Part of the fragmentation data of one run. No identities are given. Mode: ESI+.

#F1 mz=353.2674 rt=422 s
strong (>30%): 353.2684
medium (5-30%): 351.2321 184.0788 338.3533
weak (<5%): 350.7619 86.0957 313.2838 155.0815 125.0036 120.0461 121.1039 185.0291 287.1320 351.1633

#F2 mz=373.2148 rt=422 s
strong (>30%): 373.2125
medium (5-30%): 231.1505 240.1503 313.1989 328.9836 312.0190 330.2319 188.1344 223.1135 355.3047 305.0990 350.2540 285.1863 189.0937

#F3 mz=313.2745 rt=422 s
strong (>30%): 313.2780
medium (5-30%): 149.0586 95.0798 185.0988 253.1239 99.0788 141.0698 311.2501 149.1138 216.0871 86.1016
weak (<5%): 177.0406 85.1039 197.1867

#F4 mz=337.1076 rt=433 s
strong (>30%): 337.1052
weak (<5%): 216.1509 241.0601 241.1498 97.1014 149.9826 239.0604 277.1818 335.2893 149.0125 227.0717 193.0485 270.1765 165.0035

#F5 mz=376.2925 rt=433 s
strong (>30%): 334.1740 339.2176 372.2026 335.1523 121.0696 221.8340 233.0823 359.3018 125.0689 376.2906 149.0648 152.1189 337.2044 83.0898

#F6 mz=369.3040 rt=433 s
strong (>30%): 369.3002
medium (5-30%): 197.2093 215.1193 215.1746 339.1995 367.2385 103.0340 329.1296 349.2058 351.3168 85.0277
weak (<5%): 266.2918 307.1843 310.3109

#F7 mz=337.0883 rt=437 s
strong (>30%): 296.1577 335.1541 335.2391 208.9532 155.1471 192.0677 277.0948 134.9999 187.0999 319.1903 335.3102 335.2725 149.1163 166.0678

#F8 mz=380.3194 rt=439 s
strong (>30%): 380.3143
medium (5-30%): 350.3061 332.2947 362.3249 116.0733 362.2984 138.0533 149.0993 296.9768 105.0729 293.1569 264.2635 343.2112 82.0638

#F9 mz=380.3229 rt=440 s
strong (>30%): 156.0350 126.0574 147.1180 131.0007 352.3325 114.0532 306.2916 138.0818 333.1083 185.0731 355.2114 319.2832 86.1043 285.2688

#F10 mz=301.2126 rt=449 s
strong (>30%): 301.2122
medium (5-30%): 258.2528 276.2612
weak (<5%): 257.2526 275.2643 86.1010 277.2668 240.2393 259.2569 239.2346 241.2442 274.7686 199.8886 111.0799

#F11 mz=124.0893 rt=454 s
strong (>30%): 124.0884
medium (5-30%): 83.0608 101.9479 122.0244

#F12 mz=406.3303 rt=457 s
strong (>30%): 406.3304 360.3265
medium (5-30%): 339.2172 184.0757 357.2343 278.2892 85.0610 341.1906 357.1964 223.0477 278.9258
weak (<5%): 379.3333

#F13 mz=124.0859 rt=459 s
strong (>30%): 124.0861
weak (<5%): 116.9722 84.0445

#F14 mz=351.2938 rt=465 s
strong (>30%): 351.2890 333.2803
medium (5-30%): 184.0747 177.1629 121.1031 95.0137 235.1740 241.0576 159.0867 334.2776 281.2080 349.2570 331.3083 231.0751

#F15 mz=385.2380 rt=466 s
strong (>30%): 385.2348
medium (5-30%): 293.2855 338.3454 321.3127 367.3162 316.2315 123.1165 383.2735 339.3370 111.1126 273.0279 323.1877 334.2199 345.1429

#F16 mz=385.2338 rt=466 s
strong (>30%): 385.2361
medium (5-30%): 338.3322 315.2236 191.1825 296.8994 327.2565 85.0277 253.1424 139.1043 245.0472 266.1074 167.1443 80.9442 277.2998

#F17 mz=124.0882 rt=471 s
strong (>30%): 124.0869
medium (5-30%): 115.9684
weak (<5%): 81.0583

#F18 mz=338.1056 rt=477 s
strong (>30%): 124.0818 140.8999 335.0103 280.1510 82.9406 272.8607 312.0190 336.3054 83.0499 305.8600 186.8720 252.8795

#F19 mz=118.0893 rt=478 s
strong (>30%): 118.0862
medium (5-30%): 76.9304 107.0208
weak (<5%): 85.0370 94.9370

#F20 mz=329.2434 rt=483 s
strong (>30%): 329.2423
medium (5-30%): 286.2826 268.2722 287.2875
weak (<5%): 327.2993 304.3174 128.9534 79.0544 117.0910 103.0776 227.0755 83.0811 255.1154 308.8973

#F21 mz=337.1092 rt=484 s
strong (>30%): 235.1766 256.2377 169.0123 100.0781 294.1365 237.1547 175.1093 182.0331 295.2303 327.9033 276.8047

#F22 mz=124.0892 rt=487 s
strong (>30%): 124.0868
medium (5-30%): 84.0449
weak (<5%): 115.9640 84.0840

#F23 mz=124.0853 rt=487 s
strong (>30%): 124.0872
weak (<5%): 83.0580

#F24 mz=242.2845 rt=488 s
strong (>30%): 242.2864
medium (5-30%): 175.9547 133.9742 159.0453

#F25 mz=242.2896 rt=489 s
strong (>30%): 202.1064 142.9640 182.8825 153.9369 184.8842 205.1311 203.0963

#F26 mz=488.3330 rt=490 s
strong (>30%): 488.3329
medium (5-30%): 313.2754 440.1872 177.1096 393.2378 187.0927 229.0634 449.2617 138.9060 181.9439 259.1728 471.2942 116.9684 166.0871

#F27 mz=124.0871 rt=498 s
strong (>30%): 124.0866
weak (<5%): 115.9649

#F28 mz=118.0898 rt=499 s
strong (>30%): 118.0866
medium (5-30%): 76.9329
weak (<5%): 94.9427

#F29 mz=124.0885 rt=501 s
strong (>30%): 124.0868
weak (<5%): 83.0608 122.0403 115.9607 116.9675

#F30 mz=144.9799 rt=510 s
strong (>30%): 121.9661
medium (5-30%): 144.9814 104.0433 131.9677
weak (<5%): 86.0573 121.9404 90.9372 122.9652 135.9696 131.9458

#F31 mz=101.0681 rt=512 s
strong (>30%): 101.0700
medium (5-30%): 98.0070 89.0014

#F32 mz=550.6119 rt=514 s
strong (>30%): 298.3466 184.8881 312.9825 494.0649 343.0369 190.9016 508.1772 195.0038 118.0913 548.6053 226.8661 327.1500 462.3180 187.1256

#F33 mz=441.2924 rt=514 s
strong (>30%): 441.2935
medium (5-30%): 184.8879 173.9921 392.8404 402.9670 438.3714 371.8247 302.8264 230.8961 439.2773 158.9670 140.0684 155.0125 357.2990

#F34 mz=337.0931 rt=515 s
strong (>30%): 321.1007 335.1942 240.2245 247.1950 153.0133 203.0329 258.8570 97.0652 317.1295 215.0519

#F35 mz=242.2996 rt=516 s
strong (>30%): 85.0971 86.1042 216.1458 162.9077 202.1227 168.9470

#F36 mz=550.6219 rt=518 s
strong (>30%): 184.8901 510.9914 298.2175 491.4409 298.3529 431.3428 402.7409 300.3519 380.9806 529.5167 547.7935 275.9726 368.7815 296.2897

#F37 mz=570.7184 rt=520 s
strong (>30%): 570.7197
medium (5-30%): 342.7640 300.2895 568.5676 568.5256 82.9450 368.8076 345.1157
weak (<5%): 537.2911 358.7483 233.1861 248.8333 263.2357 532.9993

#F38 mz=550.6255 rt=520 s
strong (>30%): 550.6277
medium (5-30%): 298.3456 282.2763 99.0805 299.3465
weak (<5%): 216.9165 153.1667 402.7484 152.0101 190.8998 354.9081 547.3744 505.6743 120.9931

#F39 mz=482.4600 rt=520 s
strong (>30%): 236.2393 464.4487 264.2707
medium (5-30%): 446.4451 465.4444 252.2704 80.9463 254.2394 341.3172 253.2736 343.2227 282.2859 466.4576 224.2405

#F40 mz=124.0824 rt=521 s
strong (>30%): 83.0601 81.0697
medium (5-30%): 116.9760 84.0466

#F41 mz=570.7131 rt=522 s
strong (>30%): 570.7195 568.5610
medium (5-30%): 358.7506 401.7387 300.2863 140.0654 371.1693 551.4629 422.7966 203.0545 107.9691 213.0995 404.8208 312.3217

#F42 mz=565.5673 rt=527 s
strong (>30%): 565.5724 310.3116 282.2818
medium (5-30%): 327.3416 226.9512 352.8038 563.3643 300.2910 284.8102 283.2840 311.3083 562.3275 362.8306 312.3222

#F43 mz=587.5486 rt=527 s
strong (>30%): 587.5538
medium (5-30%): 299.1342 585.4755 284.8118 80.9452 572.8658 190.9041 420.8121 301.1546 371.2462 346.7844 204.0894 246.9197 318.1556

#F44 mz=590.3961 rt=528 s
strong (>30%): 590.4001 587.5471 588.5537
medium (5-30%): 284.8166 587.4327 215.1461 190.9032 184.8907 256.8905 310.3060 371.0625 382.7276 420.7849 588.4429

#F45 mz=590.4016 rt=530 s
strong (>30%): 587.5507 590.4066 588.5541
medium (5-30%): 587.4521 216.9212 546.6448 215.1469 302.8235 284.8182 81.0314
weak (<5%): 254.8114 587.2943 588.3315 352.8144

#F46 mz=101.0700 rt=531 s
strong (>30%): 101.0705
medium (5-30%): 98.0059 99.0127 85.9996 89.0036 84.0881

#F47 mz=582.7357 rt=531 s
strong (>30%): 299.1408 184.8874 186.1250 190.9047 117.0934 80.9474 535.5165 233.1727 297.1258 217.0388 248.8659 416.7797 185.8909 284.8181

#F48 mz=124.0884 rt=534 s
strong (>30%): 124.0866
weak (<5%): 84.0444 83.0594

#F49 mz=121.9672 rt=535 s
strong (>30%): 121.9666
medium (5-30%): 122.0990 121.0990 122.0677

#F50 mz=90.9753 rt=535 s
strong (>30%): 88.0026

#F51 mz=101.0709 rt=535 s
strong (>30%): 101.0705
medium (5-30%): 98.0090

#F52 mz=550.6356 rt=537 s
strong (>30%): 550.6300
medium (5-30%): 298.3499
weak (<5%): 534.4808 266.7978 250.2461 262.2534 228.0648 81.0704 202.0521 379.9099 419.2647 80.9486 158.9602 494.7119

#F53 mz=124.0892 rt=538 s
strong (>30%): 124.0863
weak (<5%): 115.9600 83.0580 107.0580

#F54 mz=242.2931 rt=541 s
strong (>30%): 184.8859 85.1025 123.1153 229.8991

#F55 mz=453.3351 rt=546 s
strong (>30%): 453.3318 187.0361
medium (5-30%): 90.9781 80.9493 205.0431
weak (<5%): 184.8893 188.0405 324.8315 182.8978 387.0239 186.9004 283.0927 436.4167 82.9433

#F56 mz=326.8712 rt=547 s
strong (>30%): 90.9759 158.9640
medium (5-30%): 232.9145 298.0991 279.1267 217.1031 267.1505 284.8167 280.8941 279.9018 160.9181 90.9404 283.1536 261.8849

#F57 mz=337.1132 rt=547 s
strong (>30%): 158.9973 169.0329 189.9483 243.1366 214.0463 236.9969 81.0681 170.9599 189.0640 335.1984 259.0269 277.1405 268.9955

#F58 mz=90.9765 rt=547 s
strong (>30%): 88.0028

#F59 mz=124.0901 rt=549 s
strong (>30%): 124.0864
weak (<5%): 83.0599 116.9686

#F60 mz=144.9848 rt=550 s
strong (>30%): 121.9657
medium (5-30%): 144.9818 131.9607 123.9646
weak (<5%): 122.9671 84.0816 116.9382 123.9415 117.8555 133.9593 118.9651 117.9772

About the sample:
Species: Homo sapiens
Mass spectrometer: impact
Method: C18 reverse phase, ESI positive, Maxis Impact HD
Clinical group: healthy
Extract: ethanol-water (9:1)
Time: day 2
Material: feces
Project: Malawi Legume Study
Repository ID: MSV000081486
